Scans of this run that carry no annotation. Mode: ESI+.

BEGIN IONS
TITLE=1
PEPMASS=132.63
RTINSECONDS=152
59.75 12
72.57 5
85.26 5
85.90 36
100.70 43
104.67 7
114.82 33
117.65 9
118.47 100
132.86 11
END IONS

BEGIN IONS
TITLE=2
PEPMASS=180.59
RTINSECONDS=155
104.82 39
122.60 17
136.69 15
148.42 100
149.30 18
157.38 21
162.68 98
163.68 43
165.62 20
180.89 65
END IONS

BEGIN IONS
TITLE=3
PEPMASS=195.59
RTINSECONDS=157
88.78 6
132.80 7
162.60 28
163.60 100
176.75 12
178.04 10
180.61 23
181.47 30
192.52 4
END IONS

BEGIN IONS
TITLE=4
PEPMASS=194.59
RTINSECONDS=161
110.43 7
122.33 6
132.89 10
161.60 98
162.80 26
166.55 9
176.68 18
179.52 100
180.74 8
194.85 13
END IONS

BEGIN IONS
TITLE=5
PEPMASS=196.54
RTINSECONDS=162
162.97 6
163.61 100
164.70 13
168.99 6
178.79 9
180.61 8
181.31 44
END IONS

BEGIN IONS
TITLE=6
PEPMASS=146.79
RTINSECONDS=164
84.76 40
100.80 19
113.77 6
115.83 18
128.75 15
129.66 7
146.72 100
END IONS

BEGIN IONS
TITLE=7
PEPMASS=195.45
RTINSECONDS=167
134.70 18
138.64 21
158.96 19
162.70 100
163.62 30
166.70 19
176.65 35
180.26 39
181.15 22
195.77 25
END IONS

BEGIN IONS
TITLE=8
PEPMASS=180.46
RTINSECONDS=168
104.76 29
119.84 9
122.14 7
134.64 12
147.69 11
148.65 6
152.82 17
162.59 100
164.11 18
166.38 13
END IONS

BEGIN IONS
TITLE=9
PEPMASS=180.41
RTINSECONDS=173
84.47 32
104.78 71
122.79 89
136.76 24
144.87 26
148.86 52
162.13 95
162.77 100
165.96 71
180.10 27
END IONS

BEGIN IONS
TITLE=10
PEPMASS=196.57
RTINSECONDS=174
137.72 5
163.56 100
178.80 20
181.35 47
END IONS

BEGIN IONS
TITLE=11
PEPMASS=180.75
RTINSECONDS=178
104.75 25
106.49 14
108.68 21
122.71 48
147.87 30
148.67 77
162.74 100
166.48 41
171.55 18
180.72 62
END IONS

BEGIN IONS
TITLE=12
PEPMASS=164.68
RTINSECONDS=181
87.92 18
104.66 16
131.62 43
132.55 100
133.60 38
141.22 9
146.64 36
149.50 54
150.56 96
164.76 27
END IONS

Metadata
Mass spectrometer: LCQ Advantage
Preparation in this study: Culture extracts fractionated into seven fractions (A-G), each run in triplicate; LC-MS/MS on an LCQ Advantage ion trap.
Study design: Pseudomonas aeruginosa PA14 was grown with or without the bile acid taurolithocholic acid (TLCA) to see how it alters specialized metabolism. Extracts were separated into fractions A-G and analysed by tandem MS, with media-only and media plus TLCA controls.
Treatment: untreated
Run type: medium control
Title: Biofilm inhibitor taurolithocholic acid alters colony morphology, specialized metabolism, and virulence of Pseudomonas aeruginosa
